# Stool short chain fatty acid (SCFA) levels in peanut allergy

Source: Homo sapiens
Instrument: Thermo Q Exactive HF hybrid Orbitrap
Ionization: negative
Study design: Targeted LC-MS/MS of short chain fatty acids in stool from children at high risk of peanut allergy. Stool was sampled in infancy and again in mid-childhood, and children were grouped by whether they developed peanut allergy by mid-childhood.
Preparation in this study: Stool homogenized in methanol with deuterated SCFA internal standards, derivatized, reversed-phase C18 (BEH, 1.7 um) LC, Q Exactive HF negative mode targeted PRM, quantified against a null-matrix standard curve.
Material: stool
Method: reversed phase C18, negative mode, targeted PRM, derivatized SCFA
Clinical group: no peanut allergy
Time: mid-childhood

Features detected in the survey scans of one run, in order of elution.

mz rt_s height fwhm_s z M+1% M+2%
394.891 627 7.0e3 9 - - -
221.081 628 1.8e4 5 - - -
351.217 628 8.4e3 5 - - -
185.081 628 7.9e3 40 - - -
329.089 628 1.9e4 3 - - -
257.139 628 1.1e4 10 - - -
218.934 628 7.5e3 10 - - -
174.001 628 6.4e3 9 - - -
447.126 628 9.8e3 2 - - -
159.101 628 6.7e3 5 - - -
432.865 628 7.8e3 16 - - -
287.223 629 1.3e4 4 - - -
162.911 629 7.6e3 11 - - -
339.908 629 7.1e3 6 - - -
323.149 629 7.8e3 5 - - -
385.169 630 2.4e4 6 - - -
181.016 630 9.8e3 16 - - -
363.869 630 6.5e3 9 - - -
423.182 630 1.4e4 12 - - -
299.128 630 1.2e4 5 - - -
313.175 630 9.5e3 18 - - -
210.064 630 9.0e3 2 - - -
292.870 630 8.4e3 15 - - -
369.905 630 6.8e3 7 - - -
458.861 630 6.7e3 2 - - -
385.938 630 6.3e3 2 - - -
359.171 630 1.9e4 5 - - -
357.191 630 8.3e3 14 - - -
315.877 630 6.8e3 2 - - -
216.853 630 6.3e3 10 - - -
297.064 630 1.8e4 3 - - -
349.165 630 9.9e3 3 - - -
174.915 630 8.6e3 3 - - -
385.879 630 7.8e3 33 - - -
233.946 630 6.4e3 4 - - -
394.138 631 9.6e3 9 - - -
462.162 631 7.7e3 13 - - -
283.118 631 6.6e3 5 - - -
383.106 631 8.2e3 7 - - -
277.906 631 7.2e3 17 - - -
329.233 631 6.9e3 4 - - -
325.288 631 6.9e3 6 - - -
215.009 631 1.5e4 4 - - -
174.996 631 1.4e4 7 - - -
180.899 631 8.9e3 6 - - -
410.161 631 8.2e3 18 - - -
219.845 631 6.7e3 6 - - -
265.030 631 6.4e3 4 - - -
180.930 631 6.3e3 2 - - -
261.188 632 8.1e3 2 - - -
461.122 632 1.0e4 7 - - -
196.943 632 6.6e3 5 - - -
327.143 633 2.0e4 8 - - -
356.924 633 8.6e3 21 - - -
257.175 633 8.2e3 5 - - -
309.856 633 7.7e3 7 - - -
370.141 633 1.0e4 7 - - -
285.207 633 7.4e3 15 - - -
215.164 633 1.2e4 3 - - -
316.896 633 6.6e3 2 - - -
259.191 633 6.4e3 2 - - -
254.905 634 7.6e3 4 - - -
292.987 634 7.2e3 7 - - -
457.184 634 1.9e4 3 - - -
398.125 634 1.6e4 4 - - -
377.140 634 8.7e3 16 - - -
413.073 634 8.5e3 4 - - -
154.995 634 6.3e3 5 - - -
443.105 634 2.8e4 3 - - -
369.174 634 1.6e4 6 - - -
373.103 634 1.4e4 4 - - -
346.177 634 9.6e3 2 - - -
210.064 634 8.3e3 3 - - -
399.137 634 8.0e3 4 - - -
343.185 634 7.7e3 3 - - -
476.080 634 6.1e3 2 - - -
179.902 634 8.0e3 24 - - -
193.931 634 6.6e3 8 - - -
458.861 634 6.3e3 8 - - -
439.094 635 1.3e4 3 - - -
244.985 635 6.1e3 1 - - -
372.110 635 7.0e3 2 - - -
315.833 635 8.9e3 13 - - -
219.949 635 7.5e3 9 - - -
219.845 635 6.5e3 6 - - -
187.941 636 6.8e3 5 - - -
297.244 636 2.3e4 3 - - -
174.996 636 1.4e4 3 - - -
235.990 636 7.4e3 8 - - -
325.289 636 6.5e3 2 - - -
394.891 636 6.3e3 6 - - -
270.088 636 2.9e4 3 - - -
286.096 636 2.6e4 3 - - -
288.093 636 8.8e3 3 - - -
209.935 636 6.2e3 6 - - -
171.026 637 8.4e3 31 - - -
296.186 637 7.9e3 2 - - -
244.154 637 7.6e3 17 - - -
305.118 637 1.7e4 3 1 30 -
290.197 637 1.4e4 8 - - -
